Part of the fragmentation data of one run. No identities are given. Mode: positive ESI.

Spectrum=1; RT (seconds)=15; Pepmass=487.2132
mass,Rel. Int.
90.9771,8.7
100.0773,7.6
104.9931,11.9
118.9702,10.3
127.0390,11.6
128.0704,27.2
132.9873,71.4
145.0478,7.1
145.0956,17.6
146.0196,13.7
154.9692,18.7
158.9624,6.9
163.1082,43.0
172.9659,6.7
190.9770,7.6
200.9729,31.5
205.1182,12.2
216.0235,10.6
216.9198,6.7
222.9532,8.4
234.9476,13.1
239.0129,35.6
241.1166,9.9
242.9264,8.3
244.0775,24.9
256.0067,25.7
260.9881,8.0
268.9495,9.2
271.9784,9.8
282.9699,12.3
286.9594,8.4
336.0661,22.2
354.0772,100.0
354.9493,7.0
355.0768,10.9
487.2138,7.0

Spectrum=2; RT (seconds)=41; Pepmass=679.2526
mass,Rel. Int.
163.0774,2.5
337.1054,45.6
338.1079,15.7
365.1367,100.0
366.1412,18.2
367.1426,3.6

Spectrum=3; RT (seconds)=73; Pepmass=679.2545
mass,Rel. Int.
337.0591,2.4
337.1050,51.5
338.1062,10.6
365.1363,100.0
366.1393,26.1
367.1414,2.8

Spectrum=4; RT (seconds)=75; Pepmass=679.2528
mass,Rel. Int.
337.1054,47.6
338.1096,10.1
365.1368,100.0
366.1391,15.4

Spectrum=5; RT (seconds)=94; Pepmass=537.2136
mass,Rel. Int.
151.0377,4.0
215.0224,2.1
223.0938,4.5
225.1109,14.5
303.0870,10.2
304.0963,2.1
337.1054,100.0
338.1076,24.3

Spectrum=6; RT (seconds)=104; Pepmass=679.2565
mass,Rel. Int.
337.1046,55.2
338.1092,8.8
365.1371,100.0
366.1389,19.7
367.1452,4.0

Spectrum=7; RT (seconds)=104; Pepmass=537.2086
mass,Rel. Int.
149.0603,2.4
151.0381,4.5
215.0222,2.4
225.1104,2.3
285.0676,2.2
303.0878,22.7
304.0870,2.1
337.1064,100.0
338.1099,19.2

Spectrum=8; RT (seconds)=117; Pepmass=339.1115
mass,Rel. Int.
105.0331,31.1
149.0587,4.8
163.0757,24.1
197.0133,5.1
235.0529,4.7
337.1065,100.0

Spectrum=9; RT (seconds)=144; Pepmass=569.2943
mass,Rel. Int.
86.0957,5.0
91.0433,4.3
149.0612,7.1
164.1082,13.4
196.1340,17.7
210.1129,5.8
212.1243,5.7
230.1424,8.8
245.1875,9.8
277.1911,5.9
323.1972,100.0
324.2018,17.1
335.1974,4.6
337.1052,12.1
353.2086,16.4
371.2214,21.4
389.2295,11.1
533.2729,7.8
551.2909,4.7

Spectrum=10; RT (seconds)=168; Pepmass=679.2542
mass,Rel. Int.
337.0589,2.3
337.1063,49.7
338.1066,12.7
347.1252,5.7
365.1379,100.0
366.1422,20.7
367.1462,2.9

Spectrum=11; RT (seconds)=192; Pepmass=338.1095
mass,Rel. Int.
337.1061,100.0
337.1667,14.9
338.1102,33.0
338.1930,5.1

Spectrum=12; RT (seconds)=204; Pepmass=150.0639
mass,Rel. Int.
77.0402,22.0
95.0501,32.1
105.0347,100.0
106.0393,4.7
150.0651,4.3

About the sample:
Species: Homo sapiens
Instrument: maXis
Preparation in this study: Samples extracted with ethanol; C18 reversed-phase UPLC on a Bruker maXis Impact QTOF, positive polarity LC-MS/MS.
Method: C18 RP-UPLC maXis Impact positive mode
Clinical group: healthy late preterm infant
Material: feces
Accession: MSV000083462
